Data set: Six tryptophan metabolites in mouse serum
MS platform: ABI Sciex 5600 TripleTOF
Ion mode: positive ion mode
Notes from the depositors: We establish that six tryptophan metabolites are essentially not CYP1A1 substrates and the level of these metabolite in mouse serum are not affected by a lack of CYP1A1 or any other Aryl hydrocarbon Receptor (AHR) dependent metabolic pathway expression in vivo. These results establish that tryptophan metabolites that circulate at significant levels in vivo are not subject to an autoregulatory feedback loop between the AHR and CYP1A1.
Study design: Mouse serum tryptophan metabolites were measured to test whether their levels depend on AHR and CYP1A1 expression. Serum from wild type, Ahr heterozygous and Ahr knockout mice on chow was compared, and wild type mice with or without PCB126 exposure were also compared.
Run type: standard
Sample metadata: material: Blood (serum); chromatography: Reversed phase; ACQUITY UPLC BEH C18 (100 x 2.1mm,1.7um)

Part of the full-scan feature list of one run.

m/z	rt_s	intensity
459.258	33	8.4e1
287.886	33	8.0e1
331.815	33	7.7e1
312.835	36	1.5e2
201.074	36	1.5e2
279.184	36	1.3e2
213.075	36	1.2e2
295.853	36	1.2e2
166.957	36	9.6e1
327.172	36	8.7e1
332.213	36	6.7e1
128.019	36	5.2e1
184.962	36	5.1e1
215.089	38	7.3e1
141.070	38	4.2e1
263.901	41	1.4e2
304.892	41	1.3e2
445.279	41	1.2e2
228.089	41	1.0e2
313.143	41	8.6e1
129.971	41	7.5e1
519.141	41	6.1e1
134.942	41	5.6e1
61.028	43	5.8e1
91.054	43	5.7e1
137.058	43	4.5e1
216.129	45	6.5e1
396.262	45	5.5e1
298.851	45	5.1e1
194.118	48	4.9e2
275.162	48	1.3e2
258.140	48	8.8e1
273.890	48	7.6e1
169.123	48	6.9e1
183.929	48	6.5e1
193.922	50	3.1e2
393.297	50	2.3e2
287.146	50	2.2e2
122.964	50	2.0e2
256.080	50	1.7e2
255.832	50	1.7e2
136.922	50	1.6e2
415.229	50	1.3e2
234.097	50	1.1e2
82.997	50	1.0e2
281.839	50	8.9e1
108.961	50	7.2e1
161.969	50	7.0e1
363.792	50	6.1e1
84.959	52	1.4e3
125.986	52	5.7e2
61.007	52	5.1e2
56.965	52	5.1e2
219.897	52	2.2e2
161.012	52	1.9e2
230.890	52	1.9e2
67.021	52	1.7e2
237.864	52	1.6e2
177.949	52	1.1e2
446.120	52	9.5e1
54.497	52	9.3e1
279.861	52	8.8e1
70.013	52	7.5e1
82.013	52	6.7e1
68.993	52	6.1e1
183.964	52	5.3e1
239.864	55	1.1e2
453.789	55	8.1e1
276.897	57	6.4e1
295.853	60	1.4e2
322.870	60	1.4e2
313.143	60	1.1e2
265.861	60	1.0e2
483.356	60	1.0e2
184.925	60	9.7e1
253.909	60	7.2e1
144.983	60	7.0e1
583.403	60	6.4e1
330.197	60	5.5e1
87.943	60	5.2e1
148.977	60	4.8e1
341.092	62	1.6e2
225.914	62	1.2e2
235.171	62	1.1e2
259.892	62	1.0e2
178.123	62	9.6e1
253.181	62	9.0e1
288.917	62	7.7e1
228.086	62	7.2e1
177.090	62	6.9e1
174.953	62	5.4e1
316.179	62	5.2e1
291.861	64	9.6e1
179.105	64	6.8e1
360.207	64	6.6e1
199.927	67	5.9e1
385.221	69	4.5e1
365.105	71	4.3e2
151.036	71	1.1e2
371.205	71	1.1e2
